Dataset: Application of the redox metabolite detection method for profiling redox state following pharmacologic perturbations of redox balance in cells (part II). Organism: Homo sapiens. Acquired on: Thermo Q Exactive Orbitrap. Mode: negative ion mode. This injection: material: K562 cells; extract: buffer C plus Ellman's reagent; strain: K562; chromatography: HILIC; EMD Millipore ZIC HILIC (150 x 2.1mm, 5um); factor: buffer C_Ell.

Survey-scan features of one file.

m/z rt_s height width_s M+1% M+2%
288.918 349 8.1e4 11 - -
267.074 349 6.5e4 10 - -
480.073 351 8.9e4 11 - -
121.030 352 5.4e5 62 - -
99.009 352 4.8e5 17 - -
349.059 352 1.4e5 15 - -
167.994 352 1.2e5 9 - -
168.082 352 1.1e5 19 - -
821.580 352 1.1e5 9 - -
177.092 352 9.4e4 11 - -
158.127 352 9.3e4 32 - -
459.328 352 9.2e4 23 - -
223.029 352 8.0e4 15 - -
628.038 352 7.8e4 25 - -
249.150 352 7.3e4 13 - -
242.176 352 7.2e4 11 - -
460.332 352 6.5e4 6 - -
606.960 352 6.2e4 17 - -
165.077 354 5.1e5 11 - -
116.072 354 4.0e5 13 - -
130.094 354 2.9e5 13 - -
144.030 354 2.5e5 43 - -
101.061 354 2.5e5 167 - -
178.072 354 2.1e5 15 - -
130.083 354 1.8e5 9 - -
263.095 354 1.2e5 8 - -
428.933 354 1.2e5 9 - -
238.128 354 1.1e5 7 - -
269.249 354 8.3e4 7 - -
138.002 354 8.2e4 19 - -
143.072 354 8.2e4 28 - -
167.058 354 7.9e4 11 - -
395.008 354 7.6e4 9 - -
174.077 354 7.4e4 15 - -
130.051 354 7.3e4 30 - -
89.047 356 2.3e5 13 - -
116.929 356 1.1e5 28 - -
151.040 356 1.1e5 32 - -
365.091 356 9.4e4 11 - -
281.052 356 8.8e4 12 - -
170.010 356 8.7e4 17 - -
494.891 356 6.5e4 6 - -
185.112 358 1.4e5 15 - -
612.949 358 1.3e5 18 23 -
80.982 358 1.1e5 17 - -
114.020 358 1.0e5 19 - -
168.013 358 8.7e4 37 - -
235.040 358 8.0e4 26 - -
123.015 358 7.6e4 17 - -
84.009 358 6.0e4 17 - -
157.087 360 1.1e5 15 - -
415.010 360 7.2e4 17 - -
226.997 362 9.0e5 23 9 36
129.039 362 7.1e5 11 - -
135.971 362 3.6e5 194 - -
287.009 362 2.8e5 17 - -
118.005 362 1.8e5 47 - -
194.991 362 1.8e5 24 - -
225.065 362 1.5e5 17 - -
390.050 362 1.3e5 52 - -
172.025 362 1.1e5 30 - -
154.015 362 1.0e5 28 - -
290.945 362 9.8e4 17 - -
537.009 362 8.3e4 15 - -
275.041 362 8.1e4 14 - -
643.022 362 7.7e4 12 - -
322.060 362 6.3e4 13 - -
372.027 364 6.7e4 17 - -
429.152 365 1.5e5 24 25 -
384.098 365 1.3e5 18 - -
307.048 365 9.8e4 11 - -
208.986 365 9.7e4 30 - -
340.071 365 9.3e4 12 - -
90.971 365 7.7e4 26 - -
166.023 365 7.6e4 11 - -
176.028 365 7.4e4 19 - -
144.002 367 3.3e5 28 - -
608.975 367 2.9e5 24 21 -
321.047 367 2.3e5 23 - -
130.015 367 1.6e5 24 - -
387.019 367 1.4e5 18 17 -
399.082 367 1.4e5 14 - -
251.017 367 1.0e5 16 - -
382.064 367 9.8e4 21 - -
118.015 367 9.4e4 22 - -
520.033 367 9.4e4 16 - -
344.043 367 9.2e4 9 - -
88.988 367 8.6e4 17 - -
308.989 367 8.5e4 9 - -
100.040 367 8.2e4 19 - -
116.051 367 7.8e4 17 - -
325.018 367 6.9e4 18 - -
365.037 368 7.1e5 18 - -
145.014 369 9.0e5 24 7 -
401.058 369 8.7e5 18 14 5
83.014 369 5.7e5 26 - -
101.024 369 5.4e5 43 - -
364.053 369 5.2e5 18 14 1
214.120 369 4.4e5 19 - -
154.058 369 3.3e5 17 - -
